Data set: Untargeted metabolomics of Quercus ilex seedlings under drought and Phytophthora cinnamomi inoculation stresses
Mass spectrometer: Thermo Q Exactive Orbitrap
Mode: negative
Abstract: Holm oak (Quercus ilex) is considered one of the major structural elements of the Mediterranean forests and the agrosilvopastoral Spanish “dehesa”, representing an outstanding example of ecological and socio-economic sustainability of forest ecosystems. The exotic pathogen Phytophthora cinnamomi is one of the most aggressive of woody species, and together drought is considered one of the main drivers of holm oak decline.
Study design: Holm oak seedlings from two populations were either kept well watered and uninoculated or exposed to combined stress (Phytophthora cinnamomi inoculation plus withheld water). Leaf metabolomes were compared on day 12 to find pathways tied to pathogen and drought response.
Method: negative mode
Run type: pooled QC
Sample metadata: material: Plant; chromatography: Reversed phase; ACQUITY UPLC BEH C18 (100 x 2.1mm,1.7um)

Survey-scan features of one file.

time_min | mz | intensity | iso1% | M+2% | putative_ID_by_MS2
0.51 | 391.0686 | 2.3e7 | - | - |
0.51 | 305.0484 | 1.4e7 | 17 | - | C9H12F3O8-
0.51 | 349.0937 | 1.3e7 | 13 | - |
0.51 | 71.0136 | 7.6e6 | - | - |
0.51 | 163.0245 | 6.9e6 | - | - |
0.51 | 305.0680 | 6.9e6 | - | - |
0.51 | 341.1082 | 6.2e6 | 14 | - |
0.51 | 355.0302 | 6.0e6 | - | - |
0.51 | 181.0716 | 4.8e6 | - | - |
0.52 | 133.0140 | 6.5e8 | 4 | 1 | C4H5O5-
0.52 | 333.0628 | 1.0e8 | 13 | - |
0.52 | 317.0635 | 5.0e7 | 12 | 3 |
0.52 | 115.0034 | 3.5e7 | 4 | - | C4H3O4-
0.52 | 332.0664 | 2.4e7 | - | - |
0.52 | 149.0452 | 2.3e7 | 5 | - |
0.52 | 173.0087 | 2.0e7 | 7 | - | C6H5O6-
0.52 | 203.0195 | 1.2e7 | 10 | - |
0.52 | 325.0770 | 1.1e7 | 16 | - | C11H17O11-
0.52 | 219.0506 | 6.8e6 | 11 | - | C8H11O7-
0.52 | 321.0628 | 6.1e6 | - | - |
0.52 | 290.9809 | 5.2e6 | 14 | - |
0.53 | 289.0233 | 6.4e7 | 8 | 5 |
0.53 | 125.0006 | 2.2e7 | - | - |
0.53 | 111.0085 | 1.2e7 | - | - | C5H3O3-
0.53 | 98.9557 | 6.5e6 | - | - |
0.53 | 448.0307 | 5.3e6 | 19 | - |
0.55 | 191.0196 | 3.7e8 | 6 | 2 | C6H8O7 [M-H]-
0.56 | 230.9906 | 5.8e6 | - | - |
0.61 | 275.0215 | 1.6e7 | 9 | - |
0.63 | 321.0820 | 5.0e6 | - | - |
0.64 | 128.0351 | 1.9e7 | - | - | C5H6NO3-
0.64 | 226.9781 | 1.2e7 | 4 | - | C4HF6O4-
0.64 | 91.0035 | 7.8e6 | - | - |
0.64 | 173.0451 | 5.1e6 | - | - |
0.65 | 112.9854 | 4.7e8 | 2 | - |
0.67 | 96.9694 | 5.8e7 | - | - |
0.67 | 281.0873 | 5.2e6 | 12 | - | C10H17O9-
0.68 | 128.0351 | 2.4e7 | - | - | C5H6NO3-
0.69 | 78.9589 | 4.9e6 | - | - |
0.71 | 96.9694 | 6.3e7 | - | - |
0.75 | 91.0035 | 8.4e6 | - | - |
0.80 | 128.0351 | 2.3e7 | - | - | C5H6NO3-
0.84 | 203.0195 | 5.3e6 | 9 | - |
0.85 | 191.0195 | 2.3e8 | 6 | 1 |
0.85 | 111.0086 | 7.2e6 | 6 | - | C5H3O3-
0.87 | 113.9887 | 7.2e6 | - | - |
0.87 | 126.9357 | 6.0e6 | - | - |
0.89 | 481.0618 | 2.0e7 | 23 | 5 |
0.89 | 251.0769 | 1.3e7 | 10 | 2 | C9H15O8-
0.91 | 128.0351 | 6.8e7 | 6 | 1 |
0.91 | 226.0119 | 5.2e6 | 5 | - | C5H9NO7P-
0.92 | 117.0191 | 5.0e7 | - | - |
0.99 | 187.0246 | 4.8e6 | 8 | - | C7H7O6-
1.00 | 117.0191 | 6.2e7 | 5 | 1 |
1.06 | 532.0486 | 1.2e7 | 50 | - |
1.07 | 253.0926 | 7.5e6 | 9 | - |
1.08 | 283.0068 | 1.8e7 | 10 | 2 |
1.08 | 331.0666 | 6.4e6 | 14 | - |
1.16 | 550.0306 | 2.2e7 | 53 | - |
1.18 | 169.0140 | 9.7e7 | 8 | 1 |
1.21 | 466.0276 | 6.0e6 | 49 | - |
1.23 | 133.0504 | 7.2e6 | 5 | - |
1.23 | 200.0562 | 5.3e6 | 9 | - | C8H10NO5-
1.26 | 686.0649 | 3.3e7 | 70 | - |
1.26 | 735.0528 | 6.2e6 | 61 | - |
1.31 | 647.2032 | 9.7e6 | 27 | 8 | C24H39O20-
1.33 | 783.0675 | 5.8e6 | 37 | 10 |
1.41 | 343.0666 | 2.7e7 | 15 | 2 | C14H15O10-
1.41 | 441.0437 | 6.0e6 | 16 | 5 |
1.44 | 96.9694 | 5.4e7 | - | - |
1.46 | 113.9886 | 6.0e6 | - | - |
1.55 | 466.0279 | 2.6e7 | 48 | - |
1.59 | 113.9886 | 6.0e6 | - | - |
1.63 | 112.9854 | 2.7e8 | - | - |
1.68 | 783.0675 | 1.1e7 | 40 | 11 |
1.68 | 391.0301 | 6.0e6 | 45 | - |
1.68 | 536.0692 | 4.8e6 | 49 | - |
1.72 | 112.9854 | 2.9e8 | 2 | - |
1.72 | 96.9694 | 5.6e7 | - | - |
1.89 | 527.0640 | 1.5e7 | 56 | - |
1.90 | 343.0664 | 1.4e7 | 17 | 3 | C14H15O10-
1.95 | 117.0555 | 5.4e6 | 6 | - |
1.99 | 112.9854 | 2.8e8 | 2 | - |
2.06 | 96.9694 | 5.7e7 | - | - |
2.06 | 593.1292 | 1.3e7 | 32 | 8 |
2.10 | 112.9854 | 2.9e8 | 2 | - |
2.10 | 91.0035 | 8.5e6 | - | - |
2.16 | 419.0590 | 9.9e6 | 19 | 3 | C17H14F3O9-
2.16 | 341.0427 | 5.6e6 | 18 | 30 |
2.17 | 305.0663 | 4.8e7 | 17 | 2 |
2.17 | 403.0431 | 9.0e6 | 17 | 3 |
2.18 | 421.1346 | 5.6e6 | 20 | 4 | C17H25O12-
2.27 | 112.9854 | 2.7e8 | 2 | - |
2.28 | 96.9694 | 5.8e7 | - | - |
2.35 | 113.9886 | 5.6e6 | - | - |
2.46 | 96.9694 | 5.7e7 | - | - |
2.47 | 112.9854 | 2.5e8 | 2 | - |
2.56 | 112.9854 | 2.6e8 | 2 | - |
2.56 | 96.9694 | 5.9e7 | - | - |
2.56 | 194.9462 | 9.2e6 | - | - |
